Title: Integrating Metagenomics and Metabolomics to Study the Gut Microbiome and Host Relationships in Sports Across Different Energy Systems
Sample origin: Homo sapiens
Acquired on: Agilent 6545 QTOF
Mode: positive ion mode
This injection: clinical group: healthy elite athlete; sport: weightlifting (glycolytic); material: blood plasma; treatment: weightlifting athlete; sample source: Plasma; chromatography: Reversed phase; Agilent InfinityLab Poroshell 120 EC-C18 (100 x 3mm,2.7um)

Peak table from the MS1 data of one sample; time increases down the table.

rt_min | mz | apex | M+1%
8.70 | 1092.420 | 1.7e3 | -
8.70 | 1073.602 | 1.5e3 | -
8.71 | 1086.486 | 6.9e3 | -
8.71 | 355.263 | 6.6e3 | -
8.71 | 1073.299 | 6.4e3 | 120
8.71 | 1073.174 | 4.9e3 | 184
8.71 | 373.274 | 4.1e3 | -
8.71 | 954.151 | 3.4e3 | 120
8.71 | 538.350 | 3.0e3 | -
8.71 | 954.600 | 2.5e3 | -
8.71 | 954.935 | 1.5e3 | -
8.71 | 994.398 | 1.2e3 | -
8.73 | 1073.045 | 2.7e3 | 104
8.73 | 954.046 | 2.7e3 | 148
8.73 | 1088.549 | 2.3e3 | -
8.73 | 87.924 | 1.8e3 | -
8.75 | 236.237 | 3.7e3 | -
8.75 | 244.263 | 2.1e3 | -
8.75 | 1074.302 | 1.7e3 | -
8.75 | 128.951 | 1.6e3 | -
8.76 | 1086.109 | 4.5e3 | 93
8.76 | 1086.621 | 2.8e3 | 149
8.76 | 1096.552 | 1.9e3 | -
8.76 | 1096.684 | 1.8e3 | -
8.76 | 1088.434 | 1.4e3 | -
8.78 | 1094.180 | 2.5e3 | -
8.78 | 1090.301 | 1.6e3 | -
8.78 | 1094.086 | 1.2e3 | 109
8.80 | 966.388 | 5.4e3 | 118
8.80 | 1087.487 | 4.2e3 | 300
8.80 | 1094.300 | 2.1e3 | 42
8.80 | 1096.804 | 1.4e3 | -
8.80 | 1078.293 | 1.2e3 | -
8.81 | 966.613 | 5.7e3 | -
8.81 | 966.946 | 3.9e3 | -
8.81 | 121.040 | 3.3e3 | -
8.81 | 1087.748 | 3.1e3 | -
8.81 | 93.034 | 2.7e3 | -
8.81 | 1087.865 | 2.6e3 | 132
8.81 | 786.602 | 1.7e3 | -
8.81 | 1088.003 | 1.7e3 | -
8.81 | 1090.058 | 1.6e3 | -
8.83 | 1071.680 | 7.7e3 | -
8.83 | 1070.930 | 6.8e3 | 173
8.83 | 966.501 | 5.7e3 | 88
8.83 | 952.278 | 4.2e3 | -
8.83 | 1070.804 | 4.2e3 | -
8.83 | 1094.548 | 1.7e3 | -
8.83 | 952.716 | 1.6e3 | -
8.83 | 1090.427 | 1.3e3 | -
8.85 | 1071.806 | 4.7e3 | -
8.85 | 456.333 | 4.0e3 | 39
8.85 | 149.046 | 2.7e3 | -
8.85 | 952.608 | 2.6e3 | -
8.85 | 1071.367 | 2.6e3 | -
8.85 | 952.385 | 2.1e3 | -
8.85 | 1090.183 | 2.0e3 | -
8.85 | 1071.237 | 1.9e3 | -
8.85 | 1058.423 | 1.8e3 | 90
8.85 | 1078.040 | 1.8e3 | -
8.85 | 1071.721 | 1.7e3 | 185
8.85 | 149.058 | 1.6e3 | -
8.86 | 207.175 | 2.5e3 | -
8.86 | 1058.673 | 2.0e3 | -
8.86 | 952.154 | 1.9e3 | 88
8.86 | 1093.919 | 1.6e3 | -
8.86 | 450.322 | 1.6e3 | -
8.86 | 237.149 | 1.2e3 | -
8.88 | 109.101 | 2.1e3 | -
8.88 | 1058.802 | 2.1e3 | -
8.88 | 1085.688 | 2.0e3 | -
8.88 | 1092.170 | 1.4e3 | -
8.88 | 339.268 | 1.3e3 | -
8.89 | 1058.548 | 1.9e3 | -
8.89 | 1071.620 | 1.5e3 | -
8.89 | 121.072 | 1.4e3 | -
8.89 | 80.940 | 1.2e3 | -
8.91 | 332.298 | 1.7e3 | -
8.91 | 135.080 | 1.4e3 | -
8.91 | 436.316 | 1.3e3 | -
8.93 | 235.005 | 4.8e3 | -
8.93 | 270.280 | 2.5e3 | -
8.93 | 1083.191 | 2.1e3 | -
8.93 | 1083.063 | 2.0e3 | -
8.93 | 290.329 | 1.8e3 | -
8.93 | 250.028 | 1.6e3 | -
8.93 | 718.279 | 1.6e3 | -
8.94 | 1067.179 | 1.5e3 | -
8.94 | 1083.309 | 1.4e3 | -
8.94 | 1066.808 | 1.2e3 | -
8.96 | 1066.931 | 2.1e3 | -
8.96 | 112.099 | 1.7e3 | -
8.96 | 209.154 | 1.6e3 | -
8.98 | 288.254 | 3.0e3 | -
8.98 | 1082.940 | 2.7e3 | -
8.98 | 1082.812 | 1.6e3 | 94
8.98 | 1082.687 | 1.4e3 | -
8.98 | 263.081 | 1.3e3 | -
8.99 | 1067.057 | 1.5e3 | -
8.99 | 122.054 | 1.4e3 | -
9.01 | 272.260 | 2.1e3 | -
9.01 | 67.998 | 1.5e3 | -
9.01 | 1071.078 | 1.4e3 | -
9.01 | 222.113 | 1.3e3 | -
9.03 | 1067.305 | 1.5e3 | -
9.04 | 214.254 | 5.4e3 | 12
9.06 | 209.060 | 8.5e3 | 7
9.06 | 412.307 | 1.7e3 | -
9.08 | 979.743 | 1.5e3 | -
9.11 | 597.365 | 3.8e3 | -
9.11 | 180.102 | 3.2e3 | -
9.11 | 286.275 | 3.0e3 | -
9.11 | 165.056 | 1.2e3 | -
9.13 | 414.301 | 4.7e3 | -
9.13 | 432.310 | 1.9e3 | -
9.13 | 106.942 | 1.9e3 | -
9.14 | 1071.313 | 1.3e3 | -
9.16 | 356.280 | 6.9e3 | 23
9.16 | 392.280 | 1.8e3 | -
9.18 | 106.086 | 4.1e3 | -
9.18 | 979.842 | 2.3e3 | -
9.18 | 268.263 | 2.0e3 | -
9.18 | 775.315 | 1.6e3 | -
9.18 | 226.253 | 1.3e3 | -
9.19 | 72.946 | 1.8e3 | -
9.21 | 388.306 | 4.2e3 | -
9.21 | 346.009 | 2.2e3 | -
9.22 | 135.044 | 5.2e3 | -
9.22 | 378.241 | 5.0e3 | 27
9.22 | 153.055 | 4.4e3 | -
9.22 | 251.128 | 4.1e3 | -
9.22 | 263.256 | 2.5e3 | -
9.22 | 1086.187 | 1.7e3 | -
9.22 | 360.230 | 1.3e3 | -
9.26 | 286.144 | 8.6e3 | -
9.26 | 333.167 | 2.4e3 | -
9.26 | 201.054 | 1.6e3 | -
9.27 | 255.123 | 4.5e3 | -
9.27 | 237.112 | 4.0e3 | -
9.27 | 311.186 | 2.9e3 | -
9.29 | 102.055 | 1.5e3 | -
9.31 | 304.285 | 4.4e3 | -
9.31 | 366.265 | 2.8e3 | -
9.31 | 316.285 | 1.9e3 | -
9.31 | 93.985 | 1.6e3 | -
9.34 | 540.366 | 2.8e3 | -
9.36 | 458.349 | 7.3e3 | 33
9.36 | 316.248 | 5.9e3 | -
9.36 | 158.154 | 1.7e3 | -
9.37 | 368.280 | 6.5e3 | 21
9.37 | 272.259 | 1.6e3 | -
9.39 | 1088.254 | 3.1e3 | 77
9.39 | 357.279 | 2.7e3 | -
9.39 | 1088.641 | 2.2e3 | -
9.39 | 1024.535 | 1.6e3 | -
9.41 | 1088.440 | 4.2e3 | -
9.41 | 286.144 | 3.5e3 | -
9.41 | 1088.502 | 2.8e3 | -
9.41 | 1088.818 | 1.9e3 | 57
9.41 | 1016.834 | 1.8e3 | -
9.41 | 1080.251 | 1.8e3 | -
9.41 | 433.332 | 1.3e3 | -
9.42 | 1023.243 | 8.1e3 | 10
9.42 | 1023.122 | 5.9e3 | 16
9.42 | 1023.598 | 4.0e3 | 46
9.42 | 416.214 | 4.0e3 | -
9.42 | 966.501 | 3.9e3 | -
9.42 | 966.619 | 3.7e3 | -
9.42 | 966.340 | 3.6e3 | -
9.42 | 1086.813 | 2.9e3 | -
9.42 | 119.086 | 2.7e3 | -
9.42 | 1090.499 | 2.4e3 | -
9.42 | 415.212 | 2.2e3 | -
9.42 | 437.194 | 2.1e3 | -
9.42 | 1080.660 | 1.9e3 | -
9.42 | 1089.624 | 1.6e3 | -
9.42 | 1089.691 | 1.3e3 | -
9.42 | 1083.815 | 1.3e3 | -
9.44 | 1087.004 | 8.8e3 | 85
9.44 | 1023.358 | 6.8e3 | 37
9.44 | 1023.479 | 6.7e3 | 32
9.44 | 1079.561 | 6.3e3 | 39
9.44 | 1015.881 | 6.0e3 | -
9.44 | 1023.183 | 5.7e3 | 29
9.44 | 1087.567 | 5.7e3 | 55
9.44 | 1023.535 | 5.6e3 | -
9.44 | 966.560 | 5.0e3 | -
9.44 | 966.448 | 3.8e3 | -
9.44 | 1087.685 | 3.7e3 | 122
9.44 | 1086.877 | 3.5e3 | -
9.44 | 966.667 | 3.0e3 | 59
9.44 | 1015.530 | 2.9e3 | -
9.44 | 1090.681 | 2.7e3 | -
9.44 | 1018.998 | 2.2e3 | -
9.44 | 1087.745 | 2.2e3 | -
9.44 | 1082.371 | 2.1e3 | 92
9.44 | 1090.558 | 1.9e3 | -
9.44 | 966.838 | 1.7e3 | -
9.44 | 1024.883 | 1.4e3 | -
9.44 | 959.669 | 1.3e3 | 92
9.46 | 1015.823 | 8.1e3 | 17
9.46 | 1086.940 | 6.2e3 | 123
9.46 | 1015.941 | 5.9e3 | 21
9.46 | 1015.707 | 5.6e3 | 20
9.46 | 1015.649 | 5.2e3 | -
9.46 | 1016.002 | 4.3e3 | 36
9.46 | 1015.582 | 4.1e3 | 30
9.46 | 959.446 | 3.7e3 | -
9.46 | 966.393 | 3.1e3 | 61
9.46 | 1079.683 | 2.9e3 | -
9.46 | 1016.173 | 2.7e3 | 58
9.46 | 1023.069 | 2.7e3 | 261
9.46 | 959.560 | 2.4e3 | 27
9.46 | 966.723 | 2.4e3 | 38
9.46 | 1023.702 | 2.2e3 | 76
9.46 | 1082.618 | 2.1e3 | -
9.46 | 1080.492 | 2.0e3 | -
9.46 | 1082.429 | 2.0e3 | -
9.46 | 1082.553 | 2.0e3 | -
9.46 | 1070.996 | 2.0e3 | -
9.46 | 1078.807 | 1.9e3 | -
9.46 | 1088.879 | 1.9e3 | -
9.46 | 1081.689 | 1.7e3 | -
9.46 | 1026.648 | 1.7e3 | -
9.46 | 702.342 | 1.7e3 | -
9.46 | 1024.771 | 1.6e3 | -
9.46 | 1090.312 | 1.6e3 | 84
9.46 | 1008.297 | 1.5e3 | -
9.46 | 1082.490 | 1.5e3 | -
9.46 | 288.156 | 1.4e3 | -
9.46 | 1016.299 | 1.4e3 | 93
9.46 | 1009.872 | 1.3e3 | -
9.46 | 1008.352 | 1.3e3 | -
9.46 | 1090.381 | 1.3e3 | -
9.46 | 1019.058 | 1.3e3 | -
9.47 | 1015.767 | 7.6e3 | -
9.47 | 1078.936 | 5.9e3 | 160
9.47 | 1016.117 | 4.0e3 | 41
9.47 | 1016.066 | 3.9e3 | -
9.47 | 1071.252 | 3.9e3 | -
9.47 | 1071.185 | 3.5e3 | -
9.47 | 1079.626 | 3.4e3 | 58
9.47 | 1023.651 | 3.3e3 | 78
9.47 | 1078.876 | 2.6e3 | -
9.47 | 959.388 | 2.6e3 | -
9.47 | 959.338 | 2.5e3 | -
9.47 | 1079.754 | 2.5e3 | 80
9.47 | 87.924 | 2.2e3 | -
9.47 | 1015.472 | 2.0e3 | -
9.47 | 1088.942 | 1.5e3 | 105
9.47 | 1070.934 | 1.4e3 | 170
9.47 | 1008.180 | 1.4e3 | -
9.47 | 915.748 | 1.4e3 | -
9.47 | 1070.874 | 1.4e3 | 176
9.47 | 1072.926 | 1.4e3 | -
9.49 | 1023.295 | 5.4e3 | -
9.49 | 1088.628 | 3.2e3 | -
9.49 | 1071.058 | 2.6e3 | -
9.49 | 1082.682 | 2.1e3 | -
9.49 | 1008.235 | 2.0e3 | -
9.49 | 1016.235 | 1.8e3 | 74
9.49 | 1008.117 | 1.8e3 | -
9.49 | 1090.758 | 1.7e3 | -
9.49 | 1026.413 | 1.7e3 | -
9.49 | 959.168 | 1.6e3 | 268
9.49 | 1008.584 | 1.3e3 | -
9.51 | 1071.122 | 3.0e3 | -
9.51 | 1071.306 | 2.7e3 | -
9.51 | 959.280 | 2.4e3 | -
9.51 | 1072.563 | 1.7e3 | 73
9.51 | 1071.489 | 1.6e3 | -
9.51 | 1072.994 | 1.2e3 | -
9.52 | 214.254 | 3.5e3 | -
9.52 | 1071.560 | 1.3e3 | -
9.54 | 277.253 | 2.0e3 | -
9.55 | 1072.879 | 1.6e3 | -
9.55 | 1072.679 | 1.3e3 | -
9.57 | 316.285 | 4.2e3 | -
9.57 | 415.321 | 3.1e3 | -
9.57 | 966.512 | 2.1e3 | -
9.57 | 1064.934 | 1.3e3 | -
9.59 | 1086.169 | 1.5e3 | -
9.59 | 534.320 | 1.5e3 | -
9.62 | 272.259 | 3.3e3 | -
9.64 | 105.034 | 3.9e3 | -
9.64 | 77.039 | 2.7e3 | -
9.65 | 1023.301 | 2.0e3 | -
9.65 | 270.280 | 1.6e3 | -
9.65 | 112.099 | 1.4e3 | -
9.67 | 114.091 | 1.3e3 | -
9.69 | 370.295 | 6.5e3 | -
9.69 | 582.247 | 4.1e3 | -
9.69 | 583.254 | 3.9e3 | 42
9.69 | 368.280 | 3.0e3 | -
9.69 | 581.240 | 1.3e3 | -
9.70 | 102.092 | 1.6e3 | -
9.70 | 412.306 | 1.6e3 | -
9.72 | 85.944 | 2.5e3 | -
9.74 | 1015.841 | 1.7e3 | -
9.74 | 195.121 | 1.3e3 | -
9.75 | 228.269 | 3.3e3 | -
9.80 | 394.296 | 3.5e3 | -
9.80 | 1087.426 | 1.7e3 | -
9.82 | 311.222 | 1.5e3 | -
9.82 | 106.942 | 1.5e3 | -
9.84 | 198.185 | 1.2e3 | -
9.85 | 235.133 | 2.7e3 | -
9.85 | 585.270 | 2.6e3 | -
9.85 | 1087.375 | 1.7e3 | -
9.85 | 1023.421 | 1.7e3 | -
9.89 | 355.069 | 1.6e3 | -
9.89 | 93.984 | 1.3e3 | -
9.90 | 89.940 | 2.4e3 | -
9.92 | 492.308 | 1.5e3 | -
9.93 | 317.325 | 6.8e3 | -
9.93 | 277.253 | 1.9e3 | 30
9.93 | 118.098 | 1.3e3 | -
9.95 | 133.065 | 6.0e3 | 13
9.95 | 851.398 | 5.9e3 | 49
9.95 | 184.073 | 5.6e3 | -
9.95 | 111.044 | 5.5e3 | -
9.95 | 460.269 | 4.6e3 | 50
9.95 | 263.128 | 3.7e3 | -
9.95 | 446.254 | 3.1e3 | -
9.95 | 115.054 | 2.2e3 | -
9.95 | 69.034 | 2.2e3 | -
9.95 | 120.109 | 1.5e3 | -
9.95 | 68.982 | 1.4e3 | -
9.97 | 104.062 | 6.4e3 | -
9.97 | 105.070 | 6.4e3 | -
9.97 | 147.065 | 5.9e3 | -
9.97 | 129.055 | 5.6e3 | -
9.97 | 103.054 | 5.0e3 | -
9.97 | 295.118 | 4.6e3 | -
9.97 | 91.055 | 4.0e3 | -
9.97 | 77.039 | 3.6e3 | -
9.97 | 397.201 | 3.6e3 | -
9.97 | 117.070 | 3.3e3 | -
9.97 | 117.935 | 1.7e3 | -
9.97 | 214.253 | 1.3e3 | -
9.98 | 159.117 | 1.3e3 | -
10.00 | 205.123 | 8.8e3 | 20
10.00 | 177.127 | 6.0e3 | -
10.00 | 149.059 | 4.0e3 | -
10.00 | 273.110 | 2.5e3 | -
10.00 | 195.065 | 2.3e3 | -
10.00 | 67.999 | 1.8e3 | -
10.02 | 1015.641 | 1.3e3 | -
10.03 | 121.040 | 1.3e3 | -
10.05 | 224.128 | 4.0e3 | -
10.05 | 167.070 | 3.2e3 | -
10.05 | 121.029 | 2.9e3 | -
10.05 | 1087.250 | 1.6e3 | -
10.05 | 95.049 | 1.3e3 | -
10.05 | 201.127 | 1.3e3 | -
10.07 | 106.086 | 7.7e3 | -
10.07 | 310.236 | 3.0e3 | -
10.07 | 243.138 | 1.8e3 | -
10.07 | 227.201 | 1.4e3 | -
10.07 | 102.947 | 1.3e3 | -
10.08 | 272.296 | 1.6e3 | -
10.10 | 362.246 | 5.1e3 | 23
10.10 | 344.280 | 3.7e3 | 32
10.10 | 282.280 | 1.7e3 | -
10.12 | 93.070 | 1.2e3 | -
10.13 | 158.191 | 1.5e3 | -
10.15 | 112.100 | 1.4e3 | -
10.17 | 492.308 | 1.5e3 | -
10.17 | 346.010 | 1.4e3 | -
10.18 | 518.324 | 5.9e3 | 26
10.18 | 396.312 | 4.5e3 | 29
10.20 | 584.263 | 8.0e3 | -
10.20 | 583.254 | 2.1e3 | -
10.20 | 111.044 | 1.2e3 | -
10.22 | 104.107 | 7.7e3 | -
10.22 | 415.212 | 7.5e3 | 21
10.22 | 184.073 | 7.3e3 | -
10.22 | 119.086 | 6.4e3 | -
10.22 | 437.194 | 4.8e3 | -
10.22 | 606.258 | 3.2e3 | -
10.22 | 101.060 | 3.1e3 | -
10.22 | 557.198 | 2.5e3 | -
10.22 | 567.227 | 2.4e3 | -
10.22 | 228.269 | 2.2e3 | -
10.22 | 453.167 | 1.4e3 | -
10.23 | 429.300 | 4.9e3 | -
10.23 | 506.265 | 1.8e3 | -
10.25 | 317.359 | 8.9e3 | -
10.25 | 106.086 | 7.2e3 | -
10.25 | 71.929 | 4.7e3 | -
10.26 | 542.325 | 7.7e3 | 44
10.26 | 1087.188 | 2.0e3 | -
10.28 | 272.296 | 5.4e3 | -
10.30 | 357.279 | 5.8e3 | -
10.30 | 122.054 | 1.2e3 | -
10.31 | 519.129 | 6.3e3 | 43
10.31 | 541.109 | 1.8e3 | 29
10.33 | 512.335 | 5.8e3 | 25
10.33 | 282.279 | 4.7e3 | -
10.33 | 476.278 | 1.9e3 | -
